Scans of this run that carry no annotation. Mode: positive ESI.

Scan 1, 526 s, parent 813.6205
184.074 / 100
207.998 / 10
813.618 / 6
185.077 / 5
146.982 / 4

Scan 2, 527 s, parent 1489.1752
184.074 / 100
744.591 / 46
745.595 / 21
1489.176 / 10
185.077 / 6
746.597 / 5

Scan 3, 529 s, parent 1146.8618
766.573 / 100
184.073 / 69
767.577 / 54
707.505 / 29
146.981 / 25
782.573 / 21
796.586 / 17
708.499 / 14
768.582 / 13
783.572 / 12
744.600 / 11
745.595 / 11
792.588 / 6
808.579 / 6
723.501 / 6
798.581 / 6
797.570 / 5
780.596 / 5
775.602 / 5
710.521 / 5
709.491 / 4

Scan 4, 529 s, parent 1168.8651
766.571 / 100
767.581 / 31
707.493 / 29
184.073 / 25
792.578 / 21
796.587 / 21
146.982 / 16
708.504 / 15
798.609 / 13
797.589 / 12
782.567 / 12
808.588 / 11
768.580 / 11
744.599 / 8
834.599 / 7
583.504 / 6
809.614 / 6
799.604 / 6
734.518 / 5
754.577 / 5
780.585 / 5
759.627 / 5

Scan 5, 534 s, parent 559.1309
559.132 / 100
559.525 / 6

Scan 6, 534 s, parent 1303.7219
766.571 / 100
767.575 / 48
707.501 / 26
768.582 / 14
708.502 / 11
146.983 / 5

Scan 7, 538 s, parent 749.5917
184.074 / 100
185.077 / 22
186.078 / 10
746.599 / 10
605.550 / 9
606.553 / 5
125.001 / 3

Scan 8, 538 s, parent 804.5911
184.074 / 100
146.982 / 53
749.511 / 38
625.519 / 24
603.538 / 14
745.514 / 14
750.515 / 12
626.510 / 8
804.587 / 6
604.540 / 6
522.352 / 5
185.077 / 5
747.523 / 5
387.295 / 5
746.519 / 4
766.576 / 4
523.347 / 3

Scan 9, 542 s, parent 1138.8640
766.572 / 100
184.074 / 55
767.578 / 47
707.499 / 45
708.506 / 19
146.982 / 16
744.593 / 13
768.579 / 12
769.580 / 6
796.592 / 6
561.524 / 5
279.265 / 5
198.090 / 4
792.589 / 4
583.511 / 4
782.574 / 3
745.597 / 3
562.524 / 3
709.506 / 3

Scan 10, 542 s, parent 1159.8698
766.574 / 100
184.074 / 85
767.577 / 45
796.590 / 28
808.586 / 26
146.982 / 23
707.497 / 22
744.592 / 19
782.568 / 18
797.589 / 15
745.593 / 14
768.583 / 14
792.586 / 13
708.500 / 12
798.592 / 9
809.583 / 9
737.520 / 8
783.579 / 8
561.524 / 7
733.521 / 7
709.508 / 7
613.517 / 6

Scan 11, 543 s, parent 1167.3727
766.570 / 100
767.576 / 40
184.073 / 33
707.499 / 32
146.981 / 25
808.585 / 19
792.586 / 19
797.587 / 17
793.595 / 16
796.586 / 16
798.582 / 15
768.577 / 14
733.509 / 12
744.588 / 11
708.498 / 10
737.497 / 8
279.267 / 8
782.572 / 7
739.521 / 6
561.523 / 6
185.077 / 6
809.563 / 5

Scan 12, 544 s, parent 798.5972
184.073 / 100
796.583 / 76
146.982 / 69
737.510 / 42
613.517 / 40
798.597 / 34
739.526 / 25
353.305 / 20
591.536 / 20
738.513 / 18
615.530 / 18
614.521 / 16
592.538 / 11
740.529 / 10
185.078 / 8
616.536 / 6
354.307 / 4
86.097 / 4
467.250 / 4
125.000 / 3
795.606 / 3

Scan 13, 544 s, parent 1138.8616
766.573 / 100
767.575 / 48
707.500 / 44
184.073 / 37
768.575 / 18
708.501 / 18
146.982 / 15
744.593 / 14
782.564 / 8
796.585 / 8
745.596 / 5
783.577 / 5
709.505 / 5
798.599 / 4
797.585 / 3

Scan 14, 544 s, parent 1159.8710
766.573 / 100
767.576 / 62
184.072 / 59
798.590 / 32
808.582 / 28
707.504 / 27
796.587 / 23
146.982 / 19
744.586 / 18
792.591 / 17
797.591 / 15
782.570 / 13
708.496 / 13
799.588 / 12
768.576 / 10
809.590 / 10
279.271 / 9
745.585 / 8
739.517 / 7
783.570 / 7
771.605 / 7
185.075 / 7

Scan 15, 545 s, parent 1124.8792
766.573 / 100
767.576 / 43
707.498 / 30
184.072 / 15
708.503 / 11
768.579 / 9
744.587 / 7
146.982 / 5
745.590 / 3
709.500 / 3

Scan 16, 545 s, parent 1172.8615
766.575 / 100
767.574 / 40
707.496 / 34
184.074 / 31
146.984 / 20
768.579 / 20
808.581 / 19
796.580 / 18
797.582 / 17
708.498 / 14
792.592 / 12
749.514 / 11
793.596 / 9
798.586 / 9
834.596 / 9
809.589 / 9
737.502 / 9
835.618 / 8
591.532 / 8
709.510 / 7
86.097 / 7
279.269 / 7

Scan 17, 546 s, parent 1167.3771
766.574 / 100
767.575 / 41
184.072 / 29
796.586 / 28
146.983 / 27
707.504 / 26
792.587 / 25
797.586 / 18
808.589 / 16
798.598 / 12
793.578 / 12
708.527 / 11
737.506 / 11
834.598 / 10
768.572 / 9
809.584 / 9
744.593 / 8
745.594 / 8
733.521 / 7
734.514 / 6
754.578 / 6
782.588 / 6

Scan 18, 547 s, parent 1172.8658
766.573 / 100
767.576 / 61
184.073 / 38
707.500 / 36
146.981 / 29
796.587 / 28
708.503 / 21
768.581 / 21
797.589 / 16
792.598 / 16
834.595 / 14
798.607 / 12
799.606 / 10
808.597 / 10
782.572 / 8
745.598 / 6
744.586 / 6
809.584 / 6
279.270 / 5
733.522 / 5
816.583 / 5

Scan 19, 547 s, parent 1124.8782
766.573 / 100
184.073 / 57
767.576 / 40
744.594 / 27
707.496 / 25
745.590 / 16
708.502 / 10
146.983 / 9
768.579 / 6
185.078 / 5
769.571 / 5
86.098 / 5
792.576 / 5

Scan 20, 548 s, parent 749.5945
184.073 / 100
185.077 / 26
746.597 / 11
186.078 / 10
605.550 / 9
606.554 / 5
125.000 / 4

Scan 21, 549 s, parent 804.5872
184.073 / 100
146.982 / 37
749.511 / 28
625.516 / 26
603.534 / 14
750.514 / 11
804.579 / 11
745.510 / 11
522.358 / 9
626.514 / 8
747.528 / 7
604.538 / 7
801.613 / 6
770.622 / 5
185.079 / 5
746.523 / 4
523.362 / 4
800.602 / 4
124.999 / 4

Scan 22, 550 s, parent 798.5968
184.074 / 100
796.583 / 82
146.982 / 78
737.511 / 54
613.518 / 41
798.599 / 36
739.521 / 31
591.536 / 30
353.306 / 26
615.532 / 21
614.519 / 20
738.514 / 20
740.525 / 16
592.541 / 11
616.534 / 8
86.098 / 8
354.308 / 7
164.991 / 7
185.075 / 7
467.252 / 5
741.535 / 4
147.986 / 4

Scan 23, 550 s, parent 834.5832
766.571 / 100
146.982 / 85
707.501 / 67
767.575 / 54
651.534 / 41
775.523 / 35
708.505 / 34
652.533 / 29
776.530 / 27
653.550 / 18
184.075 / 17
629.545 / 16
709.505 / 10
747.495 / 10
561.535 / 8
630.558 / 8
768.571 / 8
164.992 / 8
86.098 / 8
748.495 / 7
279.272 / 6
583.502 / 6

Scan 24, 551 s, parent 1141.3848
766.572 / 100
767.579 / 54
184.073 / 46
707.499 / 41
708.505 / 21
768.574 / 15
146.983 / 11
744.590 / 11
782.568 / 6
796.580 / 5
745.593 / 4
583.508 / 4
792.595 / 4
737.507 / 3
709.500 / 3
797.594 / 3
561.520 / 3
185.075 / 3
707.427 / 3

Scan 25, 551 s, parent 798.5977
184.074 / 100
146.982 / 90
796.584 / 83
737.509 / 53
613.517 / 41
739.521 / 34
798.597 / 33
353.306 / 30
591.535 / 29
738.511 / 18
615.530 / 18
614.521 / 17
592.536 / 13
740.525 / 12
86.098 / 10
185.077 / 7
616.537 / 6
354.308 / 6
164.992 / 5
795.598 / 4
467.256 / 4
593.544 / 4

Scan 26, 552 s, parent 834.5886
766.572 / 100
146.982 / 92
834.598 / 90
707.497 / 73
767.575 / 60
651.533 / 47
775.527 / 43
776.529 / 33
708.501 / 33
652.538 / 24
653.541 / 21
184.074 / 17
768.573 / 17
629.548 / 16
86.097 / 13
561.523 / 12
777.541 / 11
562.528 / 8
631.562 / 8
630.557 / 7
164.992 / 7
709.509 / 7

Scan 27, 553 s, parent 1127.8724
766.574 / 100
184.073 / 83
767.577 / 39
744.593 / 39
707.496 / 36
745.598 / 17
708.500 / 15
768.583 / 12
185.074 / 11
146.981 / 7
746.596 / 7
561.522 / 5

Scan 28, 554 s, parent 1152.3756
766.573 / 100
767.572 / 41
707.498 / 33
184.073 / 28
792.588 / 20
796.584 / 18
797.588 / 14
146.982 / 11
708.498 / 11
798.601 / 10
793.588 / 10
744.589 / 8
745.592 / 7
768.578 / 7
737.511 / 6
733.519 / 6
739.522 / 5
709.504 / 4
769.578 / 4
794.588 / 4
613.518 / 4
738.503 / 4

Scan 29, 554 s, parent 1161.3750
766.574 / 100
184.073 / 69
767.577 / 56
707.501 / 37
792.594 / 31
708.501 / 24
744.592 / 21
796.580 / 20
808.579 / 20
146.981 / 18
798.596 / 17
782.569 / 17
809.599 / 13
745.597 / 13
733.509 / 10
797.580 / 10
793.585 / 10
768.579 / 10
783.572 / 10
737.520 / 10
834.602 / 9
198.089 / 7

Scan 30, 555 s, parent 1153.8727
766.573 / 100
767.578 / 50
707.499 / 36
184.074 / 25
796.583 / 25
792.587 / 18
708.499 / 17
146.983 / 15
768.583 / 13
797.581 / 12
793.593 / 11
798.597 / 11
733.517 / 8
737.506 / 6
744.591 / 5
774.601 / 5
782.571 / 4
561.528 / 4
809.588 / 4
734.519 / 4
709.504 / 3

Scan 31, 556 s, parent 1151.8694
766.572 / 100
767.579 / 47
184.072 / 37
707.498 / 33
792.590 / 22
146.983 / 20
768.583 / 15
796.579 / 14
797.586 / 12
708.501 / 11
793.589 / 9
744.588 / 9
737.503 / 9
733.519 / 8
798.598 / 8
808.583 / 7
198.092 / 5
86.099 / 5
770.602 / 5
745.597 / 5
185.075 / 5
782.575 / 4

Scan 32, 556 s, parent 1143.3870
766.571 / 100
184.073 / 99
767.573 / 60
707.498 / 40
744.587 / 30
708.501 / 26
146.981 / 20
745.598 / 20
768.581 / 18
796.592 / 10
782.554 / 9
279.270 / 8
709.517 / 8
770.603 / 7
792.581 / 7
746.599 / 5
780.587 / 5
562.530 / 4
798.596 / 4
799.602 / 4
774.604 / 4
783.568 / 4

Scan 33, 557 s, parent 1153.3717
766.572 / 100
767.578 / 42
707.502 / 35
184.073 / 30
796.583 / 24
792.584 / 24
146.983 / 21
708.503 / 16
798.599 / 14
793.591 / 14
768.584 / 11
797.593 / 11
733.519 / 9
744.590 / 8
709.497 / 6
279.272 / 5
799.598 / 4
613.506 / 4
737.518 / 4
808.581 / 4
562.523 / 4
745.589 / 3

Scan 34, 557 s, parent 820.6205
184.073 / 100
759.534 / 14
818.603 / 13
146.982 / 13
820.625 / 8
766.575 / 8
185.077 / 7
760.533 / 7
758.521 / 5
707.496 / 4
86.098 / 4
817.605 / 4

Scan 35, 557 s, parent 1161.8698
766.571 / 100
184.074 / 68
767.580 / 45
796.586 / 33
707.500 / 30
146.981 / 27
744.589 / 22
792.590 / 20
768.575 / 18
808.591 / 18
708.500 / 18
733.514 / 14
745.590 / 14
797.599 / 13
782.564 / 9
798.596 / 9
749.514 / 9
723.485 / 8
613.522 / 7
561.526 / 7
734.510 / 6
185.081 / 6

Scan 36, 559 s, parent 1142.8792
766.571 / 100
767.574 / 56
184.074 / 56
707.498 / 40
708.507 / 19
744.592 / 18
146.982 / 16
768.581 / 14
745.594 / 12
796.574 / 9
709.504 / 6
769.586 / 6
792.587 / 6
86.099 / 5
797.582 / 5
740.557 / 5
774.596 / 4
798.598 / 4
562.533 / 4
733.525 / 4
782.563 / 4
583.509 / 4

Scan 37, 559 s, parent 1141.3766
766.573 / 100
184.073 / 46
767.576 / 46
707.500 / 39
708.505 / 19
768.583 / 15
146.982 / 11
744.591 / 9
796.577 / 6
792.591 / 5
561.523 / 5
709.505 / 5
745.590 / 4
793.583 / 4
86.097 / 4
770.599 / 4
774.606 / 4
798.595 / 4
797.584 / 4
185.077 / 3
279.268 / 3

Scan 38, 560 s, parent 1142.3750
766.573 / 100
767.572 / 56
184.074 / 46
707.499 / 37
708.498 / 22
744.592 / 22
146.982 / 18
768.583 / 14
792.582 / 8
745.593 / 7
769.580 / 6
796.585 / 6
782.572 / 5
86.098 / 4
774.603 / 4
709.512 / 4
561.525 / 3
783.573 / 3
770.599 / 3

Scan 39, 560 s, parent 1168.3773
766.573 / 100
767.578 / 42
796.581 / 32
792.590 / 29
707.501 / 26
184.074 / 23
797.590 / 18
708.507 / 15
798.597 / 14
146.981 / 14
793.591 / 12
733.510 / 11
737.513 / 9
744.592 / 9
739.522 / 9
768.579 / 9
834.594 / 8
782.561 / 6
745.598 / 6
808.585 / 6
835.595 / 5
709.504 / 5

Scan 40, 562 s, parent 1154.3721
766.573 / 100
767.577 / 37
707.501 / 35
184.073 / 27
792.586 / 19
796.580 / 19
708.501 / 14
146.982 / 11
798.595 / 11
797.595 / 9
768.583 / 9
793.593 / 9
744.594 / 5
734.520 / 5
799.608 / 5
739.520 / 5
733.523 / 4
737.501 / 4
709.505 / 4
808.581 / 4
613.517 / 4
794.595 / 3

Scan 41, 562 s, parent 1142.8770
766.574 / 100
184.074 / 60
767.577 / 54
707.498 / 44
708.504 / 25
768.575 / 22
146.983 / 21
744.589 / 20
796.575 / 8
745.591 / 7
792.586 / 7
709.505 / 6
86.098 / 6
782.576 / 6
561.524 / 5
583.505 / 5
770.605 / 5
740.551 / 4
797.587 / 4
279.266 / 4
780.599 / 3
793.593 / 3

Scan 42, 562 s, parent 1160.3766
766.574 / 100
184.073 / 94
767.576 / 53
707.502 / 35
796.585 / 26
744.595 / 23
792.592 / 22
146.983 / 21
768.583 / 18
708.500 / 15
798.596 / 15
797.582 / 14
808.577 / 13
834.602 / 11
809.587 / 10
782.568 / 9
733.515 / 9
745.586 / 8
723.478 / 7
783.570 / 7
793.594 / 6
561.521 / 6

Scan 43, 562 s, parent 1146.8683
766.574 / 100
184.074 / 77
767.581 / 48
707.500 / 30
708.501 / 23
744.586 / 20
782.568 / 19
146.981 / 16
792.579 / 15
733.517 / 14
768.577 / 11
796.589 / 9
798.607 / 9
808.579 / 8
745.595 / 8
783.566 / 7
522.358 / 7
774.599 / 6
797.591 / 6
799.594 / 6
721.518 / 5
709.503 / 5

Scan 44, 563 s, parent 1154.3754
766.573 / 100
767.578 / 42
707.500 / 36
184.073 / 34
796.582 / 22
792.588 / 18
146.981 / 18
708.505 / 15
793.589 / 12
744.586 / 11
797.585 / 11
733.513 / 11
768.573 / 10
798.598 / 10
799.599 / 7
737.513 / 7
709.515 / 5
794.597 / 4
782.564 / 4
808.580 / 4
734.511 / 4
740.534 / 3

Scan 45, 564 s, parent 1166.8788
766.571 / 100
767.578 / 51
792.588 / 35
184.072 / 33
707.503 / 33
796.588 / 32
798.598 / 21
146.982 / 20
793.598 / 17
797.584 / 12
834.590 / 10
733.520 / 10
768.571 / 10
708.508 / 9
744.596 / 9
737.508 / 9
799.601 / 8
782.569 / 6
808.574 / 6
794.608 / 6
770.570 / 6
809.586 / 5

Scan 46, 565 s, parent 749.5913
184.073 / 100
185.076 / 22
186.078 / 11
746.595 / 9
605.551 / 5
125.000 / 4

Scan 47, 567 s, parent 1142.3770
766.572 / 100
767.579 / 67
184.073 / 53
707.497 / 41
768.577 / 21
708.503 / 20
146.982 / 17
744.591 / 17
792.593 / 8
796.580 / 8
798.589 / 6
745.592 / 6
782.562 / 5
709.507 / 5
797.588 / 4
793.599 / 4
769.586 / 4
86.098 / 3
561.523 / 3
185.078 / 3
733.517 / 3
770.607 / 3

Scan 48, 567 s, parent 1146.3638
184.074 / 100
766.575 / 98
767.577 / 46
707.498 / 36
744.589 / 26
146.981 / 22
792.591 / 19
782.566 / 19
708.503 / 12
768.575 / 10
745.591 / 10
793.593 / 9
796.582 / 9
774.600 / 8
734.510 / 7
798.579 / 6
780.583 / 6
561.523 / 6
733.512 / 6
783.564 / 5
599.503 / 5
198.089 / 5

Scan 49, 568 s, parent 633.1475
633.150 / 100
356.071 / 3

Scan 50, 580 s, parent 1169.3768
796.582 / 100
766.574 / 89
797.589 / 39
184.073 / 35
767.573 / 29
707.501 / 27
798.596 / 25
737.509 / 23
146.982 / 20
792.590 / 19
613.521 / 13
793.594 / 13
799.587 / 10
738.508 / 9
733.513 / 9
739.525 / 8
768.593 / 7
591.531 / 7
708.509 / 7
774.598 / 7
86.099 / 6
709.507 / 6

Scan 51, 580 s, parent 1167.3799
796.584 / 100
766.574 / 95
184.074 / 55
797.590 / 55
767.573 / 51
146.982 / 38
792.582 / 35
798.596 / 29
737.511 / 25
793.597 / 23
707.498 / 21
738.510 / 19
708.503 / 18
613.521 / 15
733.514 / 14
614.520 / 11
770.583 / 10
739.519 / 8
834.592 / 8
800.600 / 8
591.524 / 7
774.606 / 7

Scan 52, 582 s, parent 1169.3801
796.584 / 100
766.572 / 59
184.074 / 43
797.589 / 43
767.576 / 34
737.513 / 26
146.983 / 25
707.495 / 24
798.601 / 24
792.588 / 23
793.595 / 20
708.499 / 12
613.518 / 12
738.519 / 12
86.098 / 10
799.606 / 10
774.595 / 9
739.518 / 8
733.506 / 8
768.577 / 8
734.525 / 7
782.571 / 6

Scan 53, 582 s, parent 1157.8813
184.073 / 100
766.573 / 90
796.583 / 62
767.579 / 46
797.586 / 44
146.982 / 39
707.501 / 33
744.595 / 23
774.607 / 18
708.503 / 18
798.589 / 18
737.511 / 17
792.590 / 16
768.584 / 15
775.610 / 13
782.561 / 11
613.518 / 9
738.520 / 9
793.587 / 9
522.357 / 9
745.586 / 8
739.529 / 8

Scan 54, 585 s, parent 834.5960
146.980 / 100
834.599 / 89
766.569 / 81
184.073 / 67
775.526 / 60
651.533 / 58
767.577 / 56
707.501 / 53
652.534 / 36
776.523 / 36
629.545 / 21
708.506 / 19
777.532 / 17
653.550 / 15
768.584 / 15
774.548 / 13
747.505 / 12
831.617 / 10
583.508 / 9
561.525 / 8
771.546 / 8
562.528 / 7

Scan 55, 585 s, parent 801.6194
184.073 / 100
798.595 / 44
739.521 / 34
146.982 / 31
615.528 / 24
353.306 / 21
799.599 / 16
740.528 / 14
614.522 / 10
797.588 / 8
738.509 / 7
616.534 / 6
592.540 / 6
593.542 / 6
185.076 / 6
801.621 / 6
354.310 / 5
86.099 / 4
125.001 / 3

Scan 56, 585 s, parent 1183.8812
796.583 / 100
797.588 / 53
766.573 / 41
737.510 / 36
798.596 / 29
184.073 / 28
767.578 / 24
792.588 / 22
146.982 / 21
793.591 / 20
707.511 / 14
738.510 / 14
613.516 / 13
799.603 / 12
822.609 / 8
774.611 / 7
733.523 / 7
834.591 / 7
198.087 / 6
739.519 / 5
768.584 / 5
808.574 / 5

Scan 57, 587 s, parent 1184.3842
796.584 / 100
797.581 / 39
766.570 / 22
737.510 / 22
184.074 / 18
798.593 / 17
792.583 / 15
146.983 / 14
767.587 / 12
707.493 / 12
613.524 / 11
591.543 / 8
793.592 / 8
739.521 / 7
834.593 / 6
738.508 / 6
614.523 / 5
733.506 / 5
799.610 / 5
824.607 / 5
800.604 / 4
822.607 / 4

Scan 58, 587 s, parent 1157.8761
184.073 / 100
796.584 / 79
766.572 / 59
767.577 / 38
797.590 / 34
146.980 / 32
737.512 / 25
798.591 / 23
707.496 / 21
774.596 / 21
708.508 / 16
744.583 / 13
775.592 / 11
792.585 / 11
613.528 / 11
709.496 / 10
738.509 / 10
799.589 / 9
768.584 / 9
734.519 / 8
591.533 / 8
745.599 / 7

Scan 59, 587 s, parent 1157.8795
184.073 / 100
766.569 / 60
796.585 / 57
797.589 / 30
146.982 / 27
767.571 / 25
707.500 / 19
798.591 / 18
737.510 / 18
774.598 / 14
792.588 / 10
744.591 / 10
708.505 / 9
738.514 / 9
770.601 / 9
613.515 / 8
793.598 / 8
768.581 / 8
799.595 / 8
775.601 / 8
185.075 / 7
783.575 / 5

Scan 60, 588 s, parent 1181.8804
796.582 / 100
797.585 / 39
737.510 / 28
766.576 / 23
184.073 / 22
146.982 / 19
792.586 / 14
798.600 / 13
793.600 / 12
707.496 / 12
767.579 / 10
738.513 / 9
613.514 / 7
822.605 / 6
799.604 / 6
739.541 / 5
733.517 / 5
614.509 / 5
774.608 / 5
591.533 / 4
824.622 / 4
708.501 / 4

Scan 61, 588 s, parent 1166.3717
796.584 / 100
797.588 / 63
766.571 / 62
184.073 / 58
737.514 / 32
767.574 / 30
707.503 / 26
792.586 / 24
798.596 / 19
613.519 / 18
146.981 / 15
768.571 / 12
738.509 / 12
774.597 / 10
793.590 / 9
733.519 / 9
799.600 / 8
775.603 / 8
735.520 / 7
708.495 / 7
86.099 / 6
782.576 / 6

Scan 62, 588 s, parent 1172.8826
796.582 / 100
184.074 / 66
797.585 / 63
766.569 / 49
707.497 / 25
767.572 / 24
798.596 / 24
737.513 / 23
146.982 / 23
774.601 / 20
613.516 / 17
792.590 / 14
738.513 / 12
799.599 / 11
768.577 / 11
614.516 / 10
708.499 / 8
775.595 / 7
185.074 / 6
591.532 / 6
770.589 / 6
733.517 / 5

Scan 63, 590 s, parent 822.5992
184.074 / 100
146.982 / 99
639.536 / 24
617.552 / 22
822.601 / 22
763.531 / 15
86.097 / 13
353.303 / 12
640.537 / 12
641.546 / 9
618.552 / 9
760.536 / 8
765.538 / 7
164.991 / 7
764.532 / 6
820.624 / 5
125.001 / 5
467.250 / 4
185.074 / 4
707.501 / 4
147.987 / 4
766.553 / 4

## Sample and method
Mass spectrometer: maXis
Run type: blank
Method: C18 RP-UHPLC, positive ESI, maXis Impact
Data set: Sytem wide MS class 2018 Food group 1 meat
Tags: meat, food, GFOP
